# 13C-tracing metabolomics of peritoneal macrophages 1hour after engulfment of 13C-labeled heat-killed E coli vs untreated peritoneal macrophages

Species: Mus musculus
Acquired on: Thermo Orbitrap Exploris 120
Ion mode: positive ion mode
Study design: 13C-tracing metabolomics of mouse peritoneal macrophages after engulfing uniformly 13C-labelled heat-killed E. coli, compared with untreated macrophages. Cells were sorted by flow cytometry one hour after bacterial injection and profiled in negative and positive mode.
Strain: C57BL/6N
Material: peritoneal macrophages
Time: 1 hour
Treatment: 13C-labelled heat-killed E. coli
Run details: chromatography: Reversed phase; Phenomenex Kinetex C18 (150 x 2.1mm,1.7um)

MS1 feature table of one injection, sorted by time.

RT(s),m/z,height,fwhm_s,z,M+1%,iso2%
37,214.006,1.9e5,1,-,-,-
37,87.081,1.5e5,2,-,-,-
37,153.077,1.3e5,2,-,-,-
37,178.009,1.3e5,2,-,-,-
37,176.103,1.2e5,1,-,-,-
37,320.967,1.0e5,1,-,-,-
37,258.110,1.0e5,1,-,-,-
37,398.761,8.8e4,1,-,-,-
37,396.764,8.7e4,1,-,-,-
37,102.055,8.7e4,2,-,-,-
37,114.066,8.5e5,1,-,-,-
37,222.889,5.5e5,1,-,-,-
37,205.068,5.1e5,1,-,-,-
37,280.847,3.1e5,1,-,-,-
37,180.904,2.1e5,1,-,-,-
37,282.844,2.0e5,1,-,-,-
37,224.886,1.8e5,1,-,-,-
37,318.970,1.8e5,1,-,-,-
37,219.027,1.6e5,1,-,-,-
37,340.803,1.4e5,1,-,-,-
37,338.806,1.3e5,2,-,-,-
37,258.865,1.3e5,1,-,-,-
37,260.862,1.0e5,1,-,-,-
37,223.064,9.9e4,2,-,-,-
37,376.928,9.9e4,1,-,-,-
37,238.863,6.6e4,1,-,-,-
37,142.948,1.3e6,2,-,-,-
37,277.176,4.2e5,1,-,-,-
37,323.011,3.3e5,1,-,-,-
37,122.027,3.2e5,1,-,-,-
37,284.889,1.5e5,1,-,-,-
37,320.866,1.4e5,1,-,-,-
37,342.847,1.2e5,2,-,-,-
37,380.970,9.8e4,1,-,-,-
38,262.907,5.8e5,1,-,-,-
38,389.973,2.0e5,1,1,14,-
38,382.866,1.3e5,4,-,-,-
38,317.056,1.0e5,1,-,-,-
38,290.803,1.0e5,1,-,-,-
38,158.922,7.7e4,1,-,-,-
38,116.071,1.4e6,1,-,-,-
38,332.562,2.8e5,1,-,-,-
38,121.088,2.7e5,1,-,-,-
38,217.082,2.4e5,1,-,-,-
38,370.052,1.1e5,1,-,-,-
38,238.928,9.0e4,3,-,-,-
38,308.091,7.8e5,1,1,10,-
38,348.070,6.0e5,1,-,-,-
38,102.128,4.5e5,2,-,-,-
38,194.118,4.5e5,1,-,-,-
38,139.574,3.5e5,1,-,-,-
38,139.050,3.1e5,1,-,-,-
38,146.118,2.7e5,1,-,-,-
38,123.103,2.0e5,1,-,-,-
38,219.134,1.7e5,1,-,-,-
38,198.087,1.7e5,2,-,-,-
38,210.112,1.4e5,1,-,-,-
38,268.104,1.4e5,1,-,-,-
38,330.073,1.3e5,1,-,-,-
38,170.081,1.1e5,1,-,-,-
38,229.155,8.9e4,1,-,-,-
38,108.081,7.8e4,1,-,-,-
38,412.742,6.8e4,2,-,-,-
38,150.128,6.7e4,1,-,-,-
38,178.123,6.5e4,1,-,-,-
39,132.102,1.5e6,1,1,6,-
39,182.081,3.9e5,1,-,-,-
39,138.122,2.9e5,1,-,-,-
39,166.086,2.4e5,2,-,-,-
39,233.150,1.5e5,1,-,-,-
39,513.262,1.4e5,1,-,-,-
39,218.139,1.3e5,1,-,-,-
39,150.058,1.2e5,1,-,-,-
39,192.138,1.2e5,1,-,-,-
39,191.111,8.1e4,1,-,-,-
39,189.123,8.0e4,1,-,-,-
39,111.020,7.6e5,1,-,-,-
39,217.105,4.6e5,2,1,7,-
39,261.131,4.1e5,2,1,11,-
39,275.110,1.4e5,2,-,-,-
39,231.084,1.0e5,2,-,-,-
39,299.258,1.3e5,70,-,-,-
39,140.011,1.2e5,4,-,-,-
39,195.123,8.5e4,3,-,-,-
40,343.212,4.4e5,82,-,-,-
40,125.986,2.2e5,2,-,-,-
40,239.149,1.1e5,3,-,-,-
40,158.096,7.1e4,3,-,-,-
40,142.948,8.1e5,2,-,-,-
40,367.991,6.9e5,8,1,11,-
40,251.889,3.8e5,4,-,-,-
40,170.961,2.8e5,5,-,-,-
40,381.986,2.5e5,5,1,11,28
40,268.821,1.9e5,4,-,-,-
40,213.983,1.4e5,5,-,-,-
40,270.818,1.1e5,3,-,-,-
40,240.925,1.1e5,4,-,-,-
40,487.950,1.1e5,5,-,-,-
40,302.020,1.1e5,9,-,-,-
40,176.952,1.1e5,4,-,-,-
40,80.948,9.8e4,2,-,-,-
40,189.888,9.0e4,3,-,-,-
40,352.803,8.2e4,4,-,-,-
40,298.829,6.5e4,4,-,-,-
40,163.956,6.4e4,5,-,-,-
40,131.930,6.6e5,5,-,-,-
40,149.940,5.6e5,5,-,-,-
40,330.821,1.5e5,4,-,-,-
40,173.957,1.3e5,5,-,-,-
40,130.159,8.5e4,5,-,-,-
40,190.967,8.4e4,5,-,-,-
40,403.968,7.4e4,5,-,-,-
40,465.968,2.6e5,5,-,-,-
40,272.862,1.9e5,4,-,-,-
40,143.997,9.7e4,3,-,-,-
40,74.060,8.1e4,6,-,-,-
41,313.889,1.7e5,4,-,-,-
41,344.014,1.7e5,11,1,13,-
41,270.933,1.3e5,4,-,-,-
41,392.821,1.2e5,4,-,-,-
41,253.886,1.2e5,4,-,-,-
41,351.013,6.6e4,6,-,-,-
41,84.044,2.5e5,10,-,-,-
41,349.018,1.6e5,6,-,-,-
41,171.959,1.3e5,5,-,-,-
41,229.907,9.5e5,5,-,-,-
41,231.904,2.9e5,5,-,-,-
41,133.927,2.1e5,5,-,-,-
41,370.839,2.0e5,4,-,-,-
41,233.960,1.1e5,6,-,-,-
41,275.935,1.0e5,4,-,-,-
42,202.078,1.1e6,27,-,-,-
42,291.907,1.1e6,5,-,-,-
42,443.986,3.7e5,7,-,-,-
42,360.829,1.9e5,4,-,-,-
42,151.937,1.8e5,5,-,-,-
42,348.857,1.6e5,5,-,-,-
42,191.935,1.5e5,6,-,-,-
42,362.826,1.2e5,4,-,-,-
42,225.956,9.9e4,6,-,-,-
42,293.907,8.6e4,4,-,-,-
42,91.027,7.0e4,2,-,-,-
42,236.957,3.5e5,7,-,-,-
42,203.007,8.8e4,5,-,-,-
42,213.941,8.5e4,8,-,-,-
42,250.880,7.6e4,5,-,-,-
42,138.495,2.4e5,5,-,-,-
42,100.076,1.8e5,66,-,-,-
42,232.961,1.3e5,6,-,-,-
42,332.933,1.2e5,5,-,-,-
42,275.960,6.8e4,27,-,-,-
43,111.020,1.7e6,4,-,-,-
43,126.987,4.7e5,6,-,-,-
43,218.984,2.6e5,7,-,-,-
43,238.952,1.5e5,7,-,-,-
43,176.953,8.1e4,5,-,-,-
43,68.993,3.3e5,2,-,-,-
43,195.968,2.6e5,8,-,-,-
43,119.001,9.7e4,6,-,-,-
43,268.891,8.7e4,5,-,-,-
43,422.830,7.6e4,5,-,-,-
43,181.996,7.0e4,5,-,-,-
43,289.911,6.6e4,5,-,-,-
43,112.018,7.1e5,4,-,-,-
43,443.803,7.3e4,5,-,-,-
43,110.018,7.1e4,5,-,-,-
43,199.975,6.5e4,4,-,-,-
43,211.941,1.2e6,8,1,3,-
43,117.982,2.4e5,5,-,-,-
43,177.958,1.6e5,7,-,-,-
43,123.055,1.2e5,11,-,-,-
43,220.954,9.1e4,6,-,-,-
43,150.058,8.1e4,2,-,-,-
43,192.933,8.0e4,6,-,-,-
43,595.883,7.0e4,7,-,-,-
44,102.034,8.7e5,3,-,-,-
44,224.948,2.6e5,10,-,-,-
44,201.927,1.2e5,6,-,-,-
44,112.520,8.0e4,10,-,-,-
44,98.016,7.1e4,4,-,-,-
44,105.520,9.6e5,5,-,-,-
44,81.521,8.9e5,6,-,-,-
44,131.974,7.7e5,4,-,-,-
44,145.990,5.4e5,5,-,-,-
44,168.983,2.2e5,7,-,-,-
44,181.988,1.5e5,30,-,-,-
44,264.910,1.1e5,3,-,-,-
44,176.950,1.0e5,5,-,-,-
44,103.019,1.0e5,5,-,-,-
44,209.945,8.3e4,6,-,-,-
44,127.979,9.5e5,5,-,-,-
44,82.537,8.0e5,10,-,-,-
44,109.023,4.9e5,18,-,-,-
44,125.986,3.6e5,9,-,-,-
44,169.006,3.3e5,5,-,-,-
44,239.935,1.7e5,7,-,-,-
44,140.962,1.5e5,74,-,-,-
44,111.519,1.3e5,5,-,-,-
44,134.039,1.2e5,5,-,-,-
44,210.009,9.9e4,5,-,-,-
44,96.515,7.8e4,8,-,-,-
44,106.022,7.0e4,2,-,-,-
44,97.515,1.5e6,6,-,-,-
44,538.932,2.0e5,7,1,20,-
44,252.944,1.3e5,21,-,-,-
44,173.985,1.3e5,6,-,-,-
44,481.982,1.1e5,6,1,25,-
44,143.040,1.0e5,7,-,-,-
44,143.959,8.1e4,2,-,-,-
44,202.935,7.7e4,4,-,-,-
45,100.510,1.1e6,5,-,-,-
45,68.993,4.6e5,4,-,-,-
45,486.961,4.2e5,15,-,-,-
45,100.011,2.2e5,33,-,-,-
45,186.993,1.9e5,12,-,-,-
45,257.902,1.4e5,4,-,-,-
45,143.997,1.2e5,7,-,-,-
45,136.062,7.5e4,65,-,-,-
45,260.391,6.5e4,9,-,-,-
45,235.092,2.5e5,10,-,-,-
45,91.028,1.6e5,14,-,-,-
45,106.520,1.1e5,6,-,-,-
45,182.029,2.2e5,8,-,-,-
45,155.974,9.6e4,60,-,-,-
46,442.971,1.2e5,13,-,-,-
46,293.098,2.2e5,4,-,-,-
46,231.916,9.6e4,4,-,-,-
46,186.009,7.0e4,12,-,-,-
46,184.986,5.6e5,12,-,-,-
46,175.942,2.0e5,10,-,-,-
46,101.011,6.5e4,9,-,-,-
47,161.970,1.0e5,12,-,-,-
47,487.964,7.6e4,9,-,-,-
47,119.029,8.1e4,4,-,-,-
47,170.982,1.7e5,16,-,-,-
47,308.091,1.5e5,3,-,-,-
48,140.996,1.4e5,14,-,-,-
48,143.959,8.8e4,4,-,-,-
48,190.988,3.5e5,16,-,-,-
49,182.081,1.0e5,3,-,-,-
49,98.014,7.8e5,1,-,-,-
49,81.521,7.9e5,3,-,-,-
49,126.972,2.4e5,36,-,-,-
49,142.966,1.5e5,14,-,-,-
50,137.988,1.4e5,31,-,-,-
50,143.959,7.9e4,1,-,-,-
50,131.974,9.0e5,6,-,-,-
50,214.004,1.6e5,16,-,-,-
50,119.029,6.9e4,3,-,-,-
50,156.991,1.1e5,6,-,-,-
51,89.505,1.1e5,7,-,-,-
51,169.977,7.7e4,33,-,-,-
51,132.102,5.9e5,2,-,-,-
51,68.993,4.5e5,4,-,-,-
51,101.012,7.3e4,5,-,-,-
52,182.989,7.8e4,3,-,-,-
52,181.996,7.0e4,3,-,-,-
52,138.122,1.1e5,11,-,-,-
52,115.964,1.8e5,6,-,-,-
52,156.991,1.1e5,2,-,-,-
52,128.951,1.1e5,41,-,-,-
52,143.959,9.6e4,5,-,-,-
53,90.507,4.6e5,5,-,-,-
53,119.029,6.5e4,3,-,-,-
53,168.013,1.1e5,15,-,-,-
53,68.994,4.6e5,3,-,-,-
53,101.011,7.0e4,4,-,-,-
53,102.034,5.8e5,4,-,-,-
54,132.102,5.7e5,4,-,-,-
54,90.507,4.6e5,1,-,-,-
54,115.964,1.9e5,3,-,-,-
54,173.977,8.3e4,16,-,-,-
55,238.928,1.2e5,52,-,-,-
55,132.102,5.2e5,2,-,-,-
56,186.956,4.5e5,5,-,-,-
57,131.974,1.0e6,9,-,-,-
57,102.034,5.4e5,2,-,-,-
57,100.510,1.2e6,11,-,-,-
57,385.347,6.4e4,22,-,-,-
58,101.012,8.5e4,5,-,-,-
58,70.013,3.1e5,19,-,-,-
58,73.532,1.8e5,5,-,-,-
58,76.039,9.1e4,4,-,-,-
58,143.959,8.9e4,4,-,-,-
59,156.991,1.4e5,6,-,-,-
59,119.029,7.1e4,4,-,-,-
59,112.018,8.0e5,3,-,-,-
60,90.507,5.1e5,3,-,-,-
60,143.959,8.2e4,3,-,-,-
60,173.078,6.8e4,11,-,-,-
60,102.034,6.0e5,2,-,-,-
60,153.998,7.1e4,15,-,-,-
60,86.506,6.8e4,18,-,-,-
60,131.974,1.1e6,2,-,-,-
61,156.991,1.5e5,4,-,-,-
61,112.018,7.9e5,2,-,-,-
61,161.970,1.2e5,41,-,-,-
61,81.521,9.3e5,18,-,-,-
61,186.956,8.8e5,5,-,-,-
61,158.003,5.1e5,20,-,-,-
61,112.520,8.9e4,8,-,-,-
61,102.034,6.6e5,3,-,-,-
62,100.510,1.3e6,2,-,-,-
62,82.537,8.3e5,13,-,-,-
62,112.018,8.2e5,1,-,-,-
63,143.959,9.2e4,2,-,-,-
63,119.029,7.1e4,2,-,-,-
63,101.012,8.8e4,9,-,-,-
64,115.964,2.4e5,11,-,-,-
64,156.991,1.6e5,3,-,-,-
64,112.018,8.1e5,3,-,-,-
64,118.528,7.6e5,24,-,-,-
64,102.034,6.8e5,1,-,-,-
64,259.894,1.1e5,51,-,-,-
64,143.959,8.9e4,5,-,-,-
64,98.016,8.4e4,3,-,-,-
64,119.029,8.2e4,3,-,-,-
65,68.993,5.7e5,9,-,-,-
65,97.515,1.6e6,20,-,-,-
65,90.507,4.9e5,3,-,-,-
65,361.222,9.0e4,65,-,-,-
66,82.537,8.2e5,2,-,-,-
66,211.941,2.9e5,30,-,-,-
66,110.542,1.0e5,15,-,-,-
66,100.510,1.2e6,2,-,-,-
66,118.528,7.3e5,4,-,-,-
66,269.138,8.0e4,35,-,-,-
66,181.996,7.3e4,22,-,-,-
66,131.974,1.1e6,2,-,-,-
66,158.003,5.3e5,5,-,-,-
66,68.993,5.3e5,2,-,-,-
66,193.930,5.3e5,20,-,-,-
67,70.013,3.1e5,5,-,-,-
67,145.035,8.6e4,49,-,-,-
67,102.034,6.8e5,5,-,-,-
67,100.510,1.2e6,2,-,-,-
67,202.078,1.1e6,3,-,-,-
67,88.509,7.9e5,58,-,-,-
67,112.519,7.5e4,4,-,-,-
68,99.531,4.5e5,67,-,-,-
68,115.964,2.3e5,2,-,-,-
68,199.988,4.5e5,17,-,-,-
68,119.029,6.7e4,3,-,-,-
69,101.012,6.5e4,2,-,-,-
69,131.974,1.1e6,3,-,-,-
69,77.999,1.1e6,31,-,-,-
69,87.004,1.5e6,27,-,-,-
69,81.521,9.1e5,9,-,-,-
69,82.537,8.7e5,9,-,-,-
69,100.014,2.3e5,61,-,-,-
69,121.065,1.3e5,56,-,-,-
69,70.013,3.6e5,7,-,-,-
69,71.029,7.5e4,7,-,-,-
69,148.019,7.2e4,52,-,-,-
70,115.964,2.3e5,2,-,-,-
70,112.018,8.3e5,4,-,-,-
70,87.506,7.1e4,3,-,-,-
71,282.910,1.7e5,65,-,-,-
71,210.933,8.2e4,30,-,-,-
71,114.074,9.8e4,43,-,-,-
71,98.016,8.3e4,3,-,-,-
71,112.520,8.2e4,7,-,-,-
71,101.012,6.7e4,2,-,-,-
71,119.086,2.4e5,60,-,-,-
71,83.037,7.9e4,5,-,-,-
72,118.528,7.5e5,13,-,-,-
72,146.980,1.0e5,49,-,-,-
72,100.510,1.2e6,3,-,-,-
72,119.029,8.5e4,4,-,-,-
73,100.510,1.2e6,1,-,-,-
73,74.096,5.5e5,39,-,-,-
73,143.959,1.0e5,4,-,-,-
73,241.884,9.6e4,55,-,-,-
74,68.993,4.7e5,6,-,-,-
74,344.215,1.3e5,3,-,-,-
74,90.507,4.6e5,2,-,-,-
74,101.012,8.4e4,3,-,-,-
75,91.028,1.6e5,18,-,-,-
75,131.974,1.1e6,11,-,-,-
75,79.018,6.1e5,55,-,-,-
75,158.003,5.1e5,9,-,-,-
75,90.507,5.3e5,2,-,-,-
76,143.997,1.3e5,56,-,-,-
76,119.528,9.5e4,25,-,-,-
76,119.029,7.0e4,1,-,-,-
76,101.012,6.6e4,1,-,-,-
76,184.986,5.9e5,4,-,-,-
76,70.013,3.4e5,3,-,-,-
76,163.940,6.5e4,29,-,-,-
76,110.023,6.5e4,2,-,-,-
76,125.986,3.1e5,60,-,-,-
76,143.959,9.2e4,2,-,-,-
77,236.939,1.1e5,38,-,-,-
77,115.964,2.2e5,7,-,-,-
77,102.034,5.3e5,2,-,-,-
77,143.959,9.4e4,4,-,-,-
77,86.006,8.8e4,8,-,-,-
78,100.510,1.3e6,5,-,-,-
78,68.994,5.0e5,4,-,-,-
78,130.008,9.6e4,55,-,-,-
